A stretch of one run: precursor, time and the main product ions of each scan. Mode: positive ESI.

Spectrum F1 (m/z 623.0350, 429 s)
{"mz": [204.9718, 289.9389, 290.9321, 291.9353, 309.9550, 329.9516, 331.9515, 351.9589, 353.9419, 373.9651, 393.9672, 395.9680, 413.9792, 415.9647, 455.9886, 457.9884, 475.9977, 477.9878, 540.0068, 541.0154, 558.0208, 623.0336], "y": [6, 7, 5, 6, 7, 6, 19, 14, 7, 6, 21, 6, 17, 18, 18, 7, 32, 43, 100, 11, 31, 98]}

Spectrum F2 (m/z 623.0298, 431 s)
{"mz": [125.9915, 289.9394, 291.9394, 329.9521, 331.9567, 351.9611, 352.9476, 353.9580, 393.9691, 395.9609, 413.9801, 415.9788, 455.9816, 457.9851, 475.9913, 477.9845, 478.9802, 540.0070, 541.0125, 558.0139, 559.0113, 623.0319], "y": [4, 8, 6, 4, 11, 9, 5, 7, 19, 4, 9, 8, 19, 10, 18, 36, 6, 81, 9, 29, 4, 100]}

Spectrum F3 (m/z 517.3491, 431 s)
{"mz": [104.1104, 135.1095, 146.9805, 171.0765, 176.9800, 184.0731, 243.2043, 263.0911, 319.2094, 319.2440, 337.2489, 386.7848, 401.7183, 459.1916, 459.2408, 484.3710, 517.3517], "y": [10, 5, 9, 4, 4, 12, 5, 3, 4, 4, 5, 3, 4, 4, 17, 4, 100]}

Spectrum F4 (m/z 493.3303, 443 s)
{"mz": [97.0914, 104.1108, 107.0492, 124.9962, 177.1623, 179.1423, 184.0713, 251.1874, 314.2366, 362.2496, 493.3294], "y": [4, 19, 5, 6, 4, 4, 100, 5, 5, 4, 26]}

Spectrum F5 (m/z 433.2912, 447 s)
{"mz": [156.9984, 163.1457, 184.0782, 217.0480, 349.1906, 363.2859, 391.1665, 391.2432, 392.2448], "y": [13, 17, 9, 9, 11, 12, 19, 100, 17]}

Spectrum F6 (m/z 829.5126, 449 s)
{"mz": [133.0876, 175.0941, 177.0970, 184.0755, 205.1294, 216.9137, 245.1959, 247.2091, 265.1598, 289.2115, 301.2119, 307.1465, 359.2628, 491.2379, 491.3435, 569.3204, 701.3837, 825.4809, 825.9819, 826.9656, 827.5411, 829.5143], "y": [6, 4, 5, 27, 4, 3, 4, 3, 4, 5, 4, 4, 7, 4, 3, 4, 3, 6, 10, 5, 5, 100]}

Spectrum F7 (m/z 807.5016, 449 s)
{"mz": [133.0853, 146.9807, 147.9818, 177.1094, 184.0726, 363.2859, 603.5415, 604.5342, 625.5173, 626.5222, 627.5206, 749.5078, 750.5135, 751.5071, 751.5305, 803.4764, 803.9115, 803.9749, 804.4763, 805.4663, 805.5260, 807.4999], "y": [4, 20, 2, 2, 11, 3, 10, 3, 30, 13, 3, 38, 18, 3, 3, 4, 3, 8, 7, 3, 2, 100]}

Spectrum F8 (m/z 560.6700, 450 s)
{"mz": [107.0907, 133.0936, 135.0736, 209.1139, 221.1635, 225.1065, 237.1377, 267.1152, 269.8119, 276.1180, 301.1351, 301.2065, 302.2148, 303.2228, 346.2054, 365.2376, 518.3088, 557.2972, 557.3574, 557.4820, 558.3278, 558.3738], "y": [4, 4, 4, 10, 5, 5, 4, 7, 4, 4, 7, 100, 41, 6, 4, 5, 7, 5, 10, 4, 5, 6]}

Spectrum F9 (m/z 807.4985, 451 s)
{"mz": [133.0845, 146.9816, 164.9899, 184.0722, 185.0714, 359.2552, 471.3068, 603.5364, 604.5416, 623.4913, 625.4355, 625.5153, 626.4571, 626.5214, 627.5048, 749.5103, 750.5169, 751.5107, 803.9680, 804.4335, 804.4988, 807.4949], "y": [7, 59, 6, 43, 6, 5, 5, 28, 12, 5, 17, 92, 7, 42, 8, 100, 50, 9, 11, 5, 6, 61]}

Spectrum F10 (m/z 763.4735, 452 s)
{"mz": [133.0877, 184.0728, 185.0797, 359.2549, 421.2248, 759.4384, 759.8932, 759.9420, 760.4475, 760.5781, 761.5858, 763.4704], "y": [2, 66, 7, 3, 4, 4, 2, 6, 6, 6, 6, 100]}

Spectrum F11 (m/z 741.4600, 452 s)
{"mz": [133.0876, 177.1106, 184.0737, 221.1190, 245.1891, 261.2215, 265.1421, 289.2210, 295.1560, 323.1819, 359.2444, 363.2806, 395.2760, 481.2623, 525.2934, 569.3135, 737.4272, 737.9316, 738.4366, 738.9406, 739.4435, 741.4566], "y": [2, 2, 1, 1, 1, 1, 1, 1, 1, 1, 1, 1, 1, 1, 1, 1, 2, 5, 6, 3, 1, 100]}

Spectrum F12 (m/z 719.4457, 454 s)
{"mz": [131.0700, 133.0844, 134.0875, 175.0940, 177.1100, 184.0730, 185.0796, 210.1127, 245.1916, 289.2141, 363.2794, 437.2515, 481.2629, 669.4153, 693.4037, 715.4186, 715.9176, 716.4155, 716.9379, 717.4388, 717.5006, 719.4453], "y": [1, 2, 1, 1, 2, 8, 1, 1, 1, 1, 1, 1, 1, 1, 1, 4, 8, 7, 3, 1, 1, 100]}

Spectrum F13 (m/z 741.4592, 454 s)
{"mz": [133.0862, 144.0866, 177.1142, 184.0742, 200.9573, 219.1263, 289.2251, 309.1506, 324.1888, 359.2486, 363.2762, 464.2834, 481.2574, 603.5333, 713.4409, 737.9233, 738.4135, 738.4772, 738.9498, 739.4034, 739.5067, 741.4565], "y": [5, 1, 2, 4, 2, 1, 3, 2, 1, 4, 3, 2, 1, 3, 1, 4, 5, 2, 2, 2, 3, 100]}

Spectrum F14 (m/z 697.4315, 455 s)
{"mz": [133.0878, 135.0791, 177.1151, 184.0730, 221.1243, 245.1897, 289.2198, 327.2208, 359.1949, 359.2511, 360.2590, 361.2709, 363.2877, 481.2661, 693.3500, 693.3974, 693.8987, 694.3960, 694.9167, 695.4124, 695.4614, 697.4304], "y": [2, 1, 1, 1, 1, 1, 1, 1, 1, 5, 1, 1, 1, 1, 1, 2, 6, 6, 1, 1, 1, 100]}

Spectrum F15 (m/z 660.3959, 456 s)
{"mz": [103.0416, 132.0721, 133.0860, 135.0824, 175.0903, 177.0995, 209.1150, 221.1165, 247.1297, 261.2072, 289.2201, 295.1259, 317.2041, 327.2090, 335.2349, 335.2624, 351.2046, 355.1902, 657.3633, 657.4341, 658.3942, 660.3975], "y": [3, 2, 2, 2, 3, 2, 4, 3, 2, 2, 2, 2, 2, 2, 2, 5, 2, 4, 3, 2, 2, 100]}

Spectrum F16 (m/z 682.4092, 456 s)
{"mz": [103.0396, 131.0764, 177.0956, 184.0726, 218.9275, 219.0928, 245.1938, 251.1084, 259.2113, 265.1527, 289.0919, 289.2197, 327.2247, 437.2422, 480.2704, 481.2714, 483.2520, 601.3373, 622.0214, 679.4405, 680.4515, 682.4080], "y": [6, 4, 4, 6, 3, 3, 7, 3, 4, 4, 5, 6, 7, 4, 3, 3, 3, 3, 3, 14, 3, 100]}

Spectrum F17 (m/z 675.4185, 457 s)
{"mz": [133.0840, 149.0999, 151.0791, 179.1028, 184.0709, 200.9600, 263.1415, 331.2111, 335.2579, 336.2455, 360.2514, 361.2665, 363.2844, 364.2929, 437.2412, 525.2894, 625.3871, 671.8441, 671.8987, 672.3755, 673.4456, 675.4193], "y": [2, 1, 1, 1, 2, 1, 1, 1, 7, 1, 1, 1, 6, 2, 1, 1, 1, 2, 2, 4, 3, 100]}

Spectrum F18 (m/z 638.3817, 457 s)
{"mz": [133.0803, 147.0782, 175.1024, 177.0905, 209.1192, 237.1445, 264.2684, 277.2149, 283.2565, 289.2144, 307.2238, 325.2166, 327.1725, 327.2264, 328.2218, 335.2508, 336.2606, 571.3572, 572.3575, 609.3348, 636.4184, 638.3796], "y": [4, 3, 2, 3, 3, 4, 4, 4, 2, 3, 4, 3, 5, 44, 12, 16, 5, 7, 3, 3, 4, 100]}

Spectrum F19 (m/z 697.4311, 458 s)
{"mz": [133.0758, 223.1158, 265.1404, 295.1536, 296.1418, 307.2311, 327.2194, 328.2266, 335.2592, 337.2032, 349.2251, 359.2319, 359.2628, 365.2289, 393.2933, 506.3159, 515.2667, 693.4631, 693.9238, 694.4324, 694.5095, 697.4323], "y": [6, 6, 19, 10, 8, 8, 21, 11, 12, 9, 6, 7, 8, 12, 11, 6, 5, 6, 8, 11, 6, 100]}

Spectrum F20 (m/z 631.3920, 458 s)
{"mz": [147.0842, 171.0525, 175.0978, 177.1161, 184.0689, 210.1255, 259.1696, 261.2134, 289.2053, 316.1918, 325.1622, 327.2233, 328.2259, 329.2320, 349.1896, 437.2321, 481.2545, 627.8602, 628.3530, 628.8643, 629.4353, 631.3912], "y": [1, 1, 1, 1, 1, 1, 1, 1, 1, 1, 1, 19, 4, 1, 1, 1, 1, 2, 2, 2, 1, 100]}

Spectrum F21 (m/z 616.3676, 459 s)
{"mz": [133.0862, 135.0068, 135.0819, 175.0990, 177.0858, 184.0609, 209.1101, 216.9254, 237.1562, 275.0939, 289.2003, 301.1470, 302.1408, 305.1292, 333.1484, 335.2560, 355.1957, 391.1790, 519.2808, 613.3636, 614.3542, 616.3732], "y": [8, 7, 10, 7, 11, 8, 10, 7, 18, 7, 7, 13, 7, 9, 9, 21, 15, 8, 7, 9, 9, 100]}

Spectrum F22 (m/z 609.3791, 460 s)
{"mz": [131.0748, 133.0826, 171.0675, 175.0979, 200.9453, 226.9616, 245.1856, 247.2122, 253.1393, 302.2215, 327.2263, 328.2284, 335.2643, 375.1973, 393.1792, 581.3519, 583.2843, 605.8547, 606.3400, 606.8397, 607.3935, 609.3800], "y": [2, 3, 1, 2, 3, 2, 1, 2, 2, 1, 26, 11, 1, 1, 2, 2, 1, 3, 2, 2, 4, 100]}

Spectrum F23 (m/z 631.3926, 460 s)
{"mz": [133.0785, 179.1119, 184.0756, 226.9561, 247.1395, 251.1198, 265.1378, 289.1328, 289.2134, 316.1912, 327.1765, 327.2249, 328.2264, 339.2246, 348.2092, 366.2218, 614.3845, 627.8684, 628.3536, 629.3578, 629.4455, 631.3917], "y": [4, 5, 5, 4, 5, 6, 5, 4, 6, 6, 14, 43, 7, 5, 9, 6, 10, 12, 6, 10, 6, 100]}

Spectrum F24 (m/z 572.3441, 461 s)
{"mz": [104.0372, 135.0007, 141.0866, 158.0260, 177.0887, 199.0202, 210.0888, 235.0747, 267.1135, 279.1237, 361.2415, 361.2813, 374.3521, 409.3108, 514.3127, 527.3318, 527.3677, 539.2565], "y": [56, 67, 54, 63, 66, 74, 53, 57, 62, 85, 65, 71, 56, 61, 53, 100, 69, 62]}

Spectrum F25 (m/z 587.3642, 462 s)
{"mz": [135.0784, 175.0865, 177.0973, 195.0974, 200.8661, 209.1147, 226.9504, 229.1329, 244.9790, 249.1329, 250.1653, 261.0314, 279.1226, 281.1350, 287.9433, 297.1154, 331.1816, 359.2323, 361.2558, 537.3437, 538.3445, 587.3683], "y": [11, 9, 6, 6, 5, 22, 5, 4, 9, 5, 4, 5, 8, 6, 4, 4, 8, 4, 6, 5, 5, 100]}

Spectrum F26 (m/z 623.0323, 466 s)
{"mz": [125.9904, 245.9364, 289.9424, 289.9987, 291.9398, 331.9474, 351.9558, 353.9590, 373.9624, 393.9704, 413.9816, 415.9726, 455.9817, 457.9711, 475.9907, 477.9918, 540.0046, 541.0089, 558.0206, 558.9872, 559.0223, 623.0338], "y": [8, 6, 7, 6, 6, 12, 8, 7, 6, 16, 11, 22, 19, 7, 14, 40, 100, 16, 30, 6, 7, 82]}

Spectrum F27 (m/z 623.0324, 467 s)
{"mz": [248.9812, 269.9342, 287.9484, 331.9525, 333.9474, 351.9608, 393.9703, 395.9672, 413.9734, 414.9669, 415.9684, 455.9834, 457.9878, 475.9922, 477.9890, 478.9911, 539.8985, 540.0070, 541.0068, 558.0181, 559.0210, 623.0301], "y": [5, 6, 6, 14, 6, 9, 17, 6, 16, 6, 16, 24, 8, 27, 42, 6, 6, 99, 10, 35, 6, 100]}

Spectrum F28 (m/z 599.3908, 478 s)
{"mz": [200.9534, 259.1939, 260.9051, 279.1072, 462.3041, 546.3422, 557.3347, 557.3666, 558.3243, 599.3901], "y": [16, 6, 5, 6, 5, 5, 16, 13, 9, 100]}

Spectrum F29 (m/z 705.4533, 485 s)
{"mz": [125.0020, 135.0054, 184.0750, 185.0845, 209.1134, 210.1150, 226.9504, 263.0938, 263.1271, 264.1233, 265.1330], "y": [7, 3, 78, 5, 100, 11, 4, 6, 28, 8, 9]}

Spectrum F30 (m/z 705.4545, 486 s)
{"mz": [184.0715, 185.0758, 209.1140, 210.1194, 226.9505, 263.1238, 264.1295, 265.1405, 703.4978], "y": [77, 8, 100, 10, 3, 26, 3, 7, 4]}

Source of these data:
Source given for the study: animalia
Acquired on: maXis
Preparation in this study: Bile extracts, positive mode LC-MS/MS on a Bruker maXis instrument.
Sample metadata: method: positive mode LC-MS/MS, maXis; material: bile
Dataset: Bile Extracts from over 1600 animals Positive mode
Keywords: Bile Acids, Animals, Bile Salts
Accession: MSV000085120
